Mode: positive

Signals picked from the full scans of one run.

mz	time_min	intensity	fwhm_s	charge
146.165	0.70	2.2e2	6	1
128.020	0.71	2.1e2	5	-
640.884	0.72	4.3e2	3	1
200.972	0.72	4.3e2	5	-
182.962	0.72	3.8e2	5	-
638.884	0.72	3.4e2	3	-
111.011	0.72	3.3e2	4	-
112.007	0.72	3.3e2	4	-
639.887	0.72	3.0e2	3	-
225.989	0.72	2.4e2	3	-
198.940	0.72	2.4e2	4	-
382.929	0.72	2.2e2	3	-
114.989	0.72	1.9e2	4	-
410.920	0.72	1.8e2	3	-
384.928	0.72	1.7e2	3	-
151.037	0.72	1.7e2	4	-
383.930	0.72	1.5e2	3	-
183.965	0.72	1.4e2	3	-
201.976	0.72	1.4e2	3	-
184.962	0.72	1.4e2	4	-
524.902	0.72	1.4e2	4	-
110.001	0.73	7.9e2	3	-
223.988	0.73	5.8e2	4	-
224.993	0.73	2.3e2	4	-
268.947	0.73	1.8e2	4	-
202.973	0.73	1.7e2	4	-
114.102	0.74	3.2e2	3	-
131.129	0.74	3.0e2	7	-
542.732	0.77	6.3e2	2	-
458.768	0.77	5.3e2	2	-
460.769	0.77	2.5e2	2	-
290.847	0.78	2.1e3	3	-
292.847	0.78	6.5e2	3	-
716.614	0.78	5.8e2	2	-
208.886	0.78	3.7e2	3	-
209.011	0.78	2.0e2	2	-
122.924	0.79	1.2e3	3	-
632.652	0.79	6.1e2	3	-
722.577	0.79	5.7e2	2	-
806.540	0.79	5.4e2	3	-
464.727	0.79	4.9e2	2	-
634.651	0.79	3.6e2	2	-
890.500	0.79	3.2e2	3	-
550.688	0.79	2.6e2	5	-
980.427	0.79	2.5e2	2	-
124.924	0.79	1.8e2	3	-
986.410	0.79	1.4e2	2	-
418.730	0.80	2.8e2	2	-
348.779	0.80	1.7e2	5	-
622.629	0.80	2.5e2	2	-
454.711	0.80	1.4e2	2	-
251.030	0.81	1.3e3	3	-
208.973	0.81	1.2e3	2	-
112.897	0.81	5.3e2	2	-
213.074	0.82	9.0e2	2	-
224.988	0.82	3.1e2	2	-
175.114	0.83	2.3e3	2	-
176.123	0.83	3.8e2	2	-
185.032	0.84	1.1e3	3	-
240.867	0.84	3.6e2	2	-
258.112	0.84	3.5e2	5	-
139.916	0.84	3.1e2	2	-
341.816	0.84	2.3e2	2	-
275.849	0.84	1.6e2	2	-
411.781	0.84	1.4e2	2	-
174.896	0.85	2.6e2	7	-
104.100	0.85	6.7e2	3	-
310.826	0.85	1.9e2	4	-
214.061	0.86	2.9e2	2	-
148.063	0.86	2.5e2	6	-
159.076	0.87	1.9e2	3	-
219.026	0.88	1.6e2	5	-
455.117	0.89	2.3e2	2	-
263.016	0.91	3.5e2	10	-
490.177	0.91	2.5e2	3	-
336.052	0.91	1.7e2	3	-
531.072	0.91	1.7e2	2	-
280.084	0.92	1.7e3	2	-
244.092	0.92	7.2e2	3	-
344.083	0.92	6.6e2	2	-
298.095	0.92	6.1e2	2	-
182.031	0.92	5.7e2	3	-
458.186	0.92	5.6e2	2	-
318.041	0.92	5.2e2	3	-
136.043	0.92	5.0e2	3	-
461.995	0.92	3.7e2	3	1
990.213	0.92	3.6e2	2	1
543.129	0.92	3.4e2	4	-
118.033	0.92	2.7e2	3	-
265.076	0.92	2.6e2	2	-
261.038	0.92	2.3e2	3	-
804.133	0.92	2.3e2	3	1
1041.170	0.92	2.2e2	2	1
783.217	0.92	2.2e2	2	-
117.074	0.92	2.0e2	2	-
482.107	0.92	1.9e2	3	-
124.040	0.92	1.7e2	2	-
332.134	0.92	1.7e2	3	-
441.096	0.92	1.6e2	2	-
378.052	0.92	1.5e2	2	-
127.040	0.92	1.4e2	3	-
381.073	0.93	2.1e3	4	-
383.077	0.93	4.1e2	4	-
664.119	0.93	3.7e2	3	1
613.163	0.93	2.6e2	3	1
650.211	0.93	1.6e2	4	-
256.084	0.93	1.6e2	3	-
731.128	0.93	1.4e2	2	-
499.953	0.94	2.2e2	5	-
769.086	0.94	1.4e2	3	-
723.097	0.95	3.7e2	4	1
310.090	0.95	1.9e2	5	-
308.084	0.96	1.7e3	6	-
309.095	0.96	3.7e2	6	-
175.119	0.97	2.2e2	7	-
118.087	0.97	1.9e2	5	-
277.033	0.98	1.5e2	6	-
344.083	1.32	5.4e2	3	1
382.038	1.32	3.7e2	2	1
477.962	1.32	1.7e2	3	-
118.032	1.32	1.6e2	4	-
396.993	1.32	1.4e2	2	-
182.030	1.33	5.2e2	3	-
118.085	1.33	2.9e2	3	1
541.120	1.33	1.4e2	2	-
150.058	1.46	1.6e2	7	-
310.090	1.48	4.1e2	9	-
309.095	1.49	7.1e2	9	-
615.172	1.49	2.3e2	6	-
233.059	1.49	2.0e2	8	1
308.518	1.49	1.9e2	4	-
340.082	1.49	1.4e2	10	1
308.073	1.50	2.2e3	5	-
179.047	1.50	5.1e2	8	-
162.023	1.50	1.7e2	8	1
482.107	1.52	2.2e2	6	1
664.116	1.52	2.0e2	3	1
332.131	1.84	1.0e3	3	1
307.076	1.89	8.4e2	3	2
613.160	1.89	7.9e2	3	1
484.117	1.89	3.6e2	3	1
182.081	1.89	2.7e2	6	1
308.085	1.89	2.5e2	4	1
484.113	1.90	3.0e2	5	1
307.582	1.90	2.2e2	4	-
165.054	1.90	2.1e2	5	-
132.100	1.97	3.8e2	5	-
121.064	2.01	3.3e2	5	1
147.047	2.03	2.9e2	4	1
180.088	2.17	2.4e2	4	1
342.141	2.18	1.4e2	2	-
124.039	2.19	3.1e2	4	-
538.125	2.30	1.8e3	4	1
209.043	2.39	4.3e2	4	-
227.077	2.39	2.1e2	3	-
180.065	2.40	2.8e2	3	1
210.074	2.42	4.7e2	3	-
164.071	2.42	1.6e2	2	-
240.048	2.54	7.2e2	4	-
310.076	2.55	1.9e2	5	-
241.055	2.55	1.6e2	3	-
454.172	2.56	1.5e2	3	-
485.213	2.56	3.0e2	3	-
158.081	2.63	2.5e2	6	1
358.090	2.63	1.5e2	6	-
384.115	2.64	2.2e2	4	1
220.118	2.70	2.4e2	4	-
125.023	2.74	2.0e2	4	-
425.114	2.74	1.4e2	3	-
400.143	2.82	8.9e2	3	1
453.056	2.82	2.4e2	4	1
238.091	2.83	9.1e2	3	1
188.110	2.83	4.1e2	4	-
534.023	2.83	2.7e2	4	-
158.962	2.89	1.5e2	67	-
239.148	3.03	1.8e2	3	-
158.962	3.04	1.5e2	22	-
250.147	3.16	1.5e2	3	-
191.035	3.22	1.5e2	3	-
205.097	3.23	3.8e2	3	-
188.067	3.24	7.2e2	3	-
189.074	3.24	1.4e2	3	-
548.038	3.31	3.9e2	8	-
1041.151	3.32	4.3e2	3	1
1040.148	3.32	4.0e2	3	-
1533.271	3.32	2.6e2	3	1
1011.197	3.32	2.4e2	4	-
798.135	3.32	1.6e2	3	-
414.145	3.33	5.1e3	3	-
908.285	3.33	4.4e3	3	1
987.238	3.33	3.3e3	3	1
416.163	3.33	1.1e3	4	1
381.137	3.33	1.1e3	4	1
253.112	3.33	1.1e3	4	-
254.107	3.33	8.7e2	4	1
184.113	3.33	7.0e2	3	-
252.491	3.33	5.7e2	2	-
1480.352	3.33	5.2e2	2	1
745.222	3.33	4.9e2	3	1
1400.392	3.33	3.8e2	3	1
827.317	3.33	2.9e2	3	1
414.654	3.33	2.3e2	3	-
695.241	3.33	1.7e2	3	-
252.356	3.33	1.4e2	3	-
252.094	3.33	3.0e3	3	-
415.167	3.33	1.9e3	4	-
202.114	3.33	1.2e3	3	-
252.568	3.33	5.0e2	3	-
203.130	3.33	3.9e2	4	-
185.121	3.33	3.7e2	4	-
138.128	3.33	2.2e2	4	-
414.745	3.33	1.7e2	3	-
862.227	3.34	2.7e3	3	1
494.118	3.34	7.3e2	4	1
942.187	3.34	3.1e2	3	1
1355.344	3.34	2.2e2	2	-
204.126	3.34	2.1e2	4	-
1435.306	3.34	1.8e2	2	1
623.176	3.34	1.7e2	3	-
1357.349	3.34	1.4e2	3	-
207.056	3.36	9.6e2	3	-
369.110	3.36	6.3e2	3	1
130.064	3.36	3.5e2	4	-
208.064	3.36	1.9e2	3	-
498.167	3.36	1.9e2	2	-
817.178	3.36	1.7e2	3	1
207.062	3.43	3.1e2	3	-
249.085	3.50	3.8e2	3	1
277.164	3.62	1.4e2	2	-
219.105	3.68	1.4e2	3	-
369.118	3.68	2.1e2	3	-
741.226	3.74	2.6e3	3	1
595.165	3.74	6.9e2	3	1
433.111	3.74	5.1e2	3	1
440.147	3.74	2.2e2	3	-
364.122	3.75	2.7e2	3	1
369.109	3.76	1.7e2	4	1
398.182	3.81	5.7e2	3	1
236.132	3.82	3.3e2	3	1
440.039	3.82	2.9e2	4	-
225.070	3.83	1.8e3	2	-
208.072	3.83	5.2e2	4	-
664.110	3.83	5.1e2	3	-
790.277	3.83	4.7e2	2	1
635.155	3.83	4.6e2	3	1
404.154	3.83	4.3e2	3	-
607.140	3.83	4.0e2	3	2
387.125	3.83	3.9e2	3	1
665.115	3.83	3.7e2	3	1
827.170	3.83	3.4e2	3	1
795.229	3.83	3.0e2	4	-
549.181	3.83	2.9e2	2	1
800.205	3.83	2.8e2	3	2
826.166	3.83	2.6e2	3	-
325.112	3.83	2.1e2	2	-
673.126	3.83	1.9e2	2	1
409.110	3.83	1.7e2	4	-
1059.255	3.83	1.6e2	2	-
369.117	3.83	1.5e2	5	-
226.081	3.84	3.4e2	3	-
207.414	3.84	3.0e2	2	-
441.045	3.84	2.5e2	5	1
425.084	3.84	2.4e2	3	1
207.479	3.84	2.2e2	3	-
175.038	3.84	2.1e2	4	-
224.069	3.84	2.0e2	4	-
386.121	3.85	3.0e2	4	-
411.086	3.85	1.9e2	4	1
919.124	3.86	4.1e2	2	1
399.117	3.87	1.5e3	4	1
237.066	3.87	1.1e3	2	-
160.074	3.87	6.4e2	4	1
532.997	3.87	2.5e2	3	1
238.072	3.87	1.8e2	3	-
558.192	3.87	1.8e2	2	1
319.144	3.87	1.5e2	2	-
877.189	3.88	3.0e2	3	1
266.126	3.90	2.7e2	4	1
428.176	3.90	2.5e2	3	-
193.124	3.92	5.9e2	4	1
411.086	3.97	1.9e2	4	-
224.069	3.97	1.8e2	4	-
741.222	3.97	1.7e2	3	1
418.170	3.97	1.5e2	4	-
404.152	3.98	1.1e3	3	1
225.073	3.98	8.2e2	3	-
611.160	3.98	4.6e2	3	1
440.038	3.98	3.2e2	4	-
441.046	3.98	3.1e2	4	-
665.113	3.98	2.7e2	2	-
425.083	3.98	2.6e2	4	-
208.071	3.98	2.6e2	4	-
635.153	3.98	1.8e2	3	1
386.117	3.98	1.8e2	3	1
409.110	3.98	1.7e2	3	-
664.107	3.98	1.4e2	3	-
538.191	4.00	2.6e2	5	1
387.199	4.01	1.9e2	4	-
843.331	4.01	1.4e2	3	1
207.136	4.02	4.8e2	3	-
209.154	4.02	1.5e2	3	-
1343.355	4.16	5.9e2	4	1
484.183	4.21	3.6e2	4	1
648.078	4.25	1.7e2	2	-
595.162	4.26	4.3e3	4	1
433.110	4.26	7.2e2	3	1
434.113	4.26	2.0e2	5	-
340.158	4.27	1.6e2	4	-
449.108	4.29	1.7e2	4	1
235.159	4.34	1.5e3	2	-
236.177	4.34	7.9e2	2	-
235.550	4.34	5.5e2	2	-
235.622	4.34	4.6e2	3	-
235.419	4.34	1.4e2	3	-
443.295	4.40	2.8e2	3	-
402.121	4.45	1.6e2	4	-
118.032	4.45	1.5e2	3	-
399.119	4.45	9.1e2	4	1
160.074	4.45	5.3e2	5	1
130.065	4.45	2.5e2	3	1
240.069	4.45	1.9e2	3	-
558.186	4.45	1.7e2	4	1
877.196	4.45	1.5e2	3	1
799.342	4.46	2.9e2	4	1
237.068	4.47	6.6e2	4	1
207.136	4.55	3.7e2	5	-
225.147	4.55	2.1e2	3	1
579.168	4.60	3.8e3	4	1
433.107	4.60	2.2e3	4	1
528.060	4.60	1.5e2	3	-
632.083	4.60	1.4e2	4	1
503.191	4.65	2.3e2	5	1
219.101	4.69	1.6e2	4	-
441.136	4.79	1.9e2	3	-
436.176	4.80	1.5e2	4	1
188.109	4.80	2.1e2	4	-
527.173	4.87	3.2e2	4	-
1075.170	4.88	9.8e2	4	1
1415.256	4.88	6.4e2	4	1
1074.162	4.88	3.3e2	5	-
703.147	4.88	2.6e2	4	1
225.077	4.88	2.5e2	4	-
681.160	4.88	2.5e2	4	1
512.206	4.88	2.4e2	5	1
1385.289	4.88	1.9e2	4	1
379.043	4.88	1.5e2	4	-
1038.277	4.88	1.4e2	4	-
207.049	4.89	1.7e3	4	-
340.075	4.89	7.7e2	5	-
208.072	4.89	6.6e2	5	-
698.194	4.89	6.1e2	4	1
323.074	4.89	5.9e2	4	1
341.083	4.89	5.5e2	4	1
1045.208	4.89	5.2e2	4	1
207.413	4.89	5.0e2	4	-
207.480	4.89	4.0e2	4	-
175.038	4.89	3.3e2	5	-
225.075	4.89	2.6e2	5	-
517.132	4.89	2.3e2	5	1
700.166	4.89	1.4e2	3	-
647.124	4.90	1.8e3	8	1
633.105	4.90	1.9e2	4	1
680.154	4.90	1.5e2	4	-
383.107	4.90	1.5e2	4	-
1414.248	4.90	1.4e2	3	-
436.178	4.91	8.0e2	5	1
813.155	4.91	5.7e2	4	1
239.090	4.91	5.6e2	4	1
441.138	4.91	3.3e2	5	-
987.212	4.91	1.7e2	4	1
257.103	4.91	1.5e2	4	-
441.132	4.92	3.5e2	4	1
450.196	4.93	1.7e2	5	1
457.109	4.94	1.6e2	5	-
703.138	4.96	1.5e2	4	-
735.087	4.97	1.1e3	4	1
734.077	4.97	4.9e2	4	-
705.125	4.97	4.6e2	5	1
379.042	4.97	2.9e2	3	1
325.056	4.97	2.7e2	10	1
719.098	4.97	1.9e2	4	-
225.076	4.97	1.7e2	4	1
207.479	4.97	1.5e2	4	-
207.052	4.98	1.6e3	4	-
358.110	4.98	9.2e2	4	1
363.067	4.98	1.7e2	5	1
436.025	4.98	2.1e2	5	1
359.118	4.98	1.8e2	5	-
339.070	4.98	1.7e2	9	-
435.022	4.99	3.2e2	6	-
395.005	4.99	3.1e2	6	1
365.043	4.99	1.6e2	11	-
222.097	5.21	4.8e2	5	1
384.149	5.21	2.9e2	5	-
437.063	5.21	2.0e2	5	1
575.173	5.41	2.4e3	6	1
1202.399	5.41	4.6e2	6	1
465.096	5.41	3.0e2	6	1
592.179	5.41	2.4e2	6	1
207.065	5.41	1.7e2	7	-
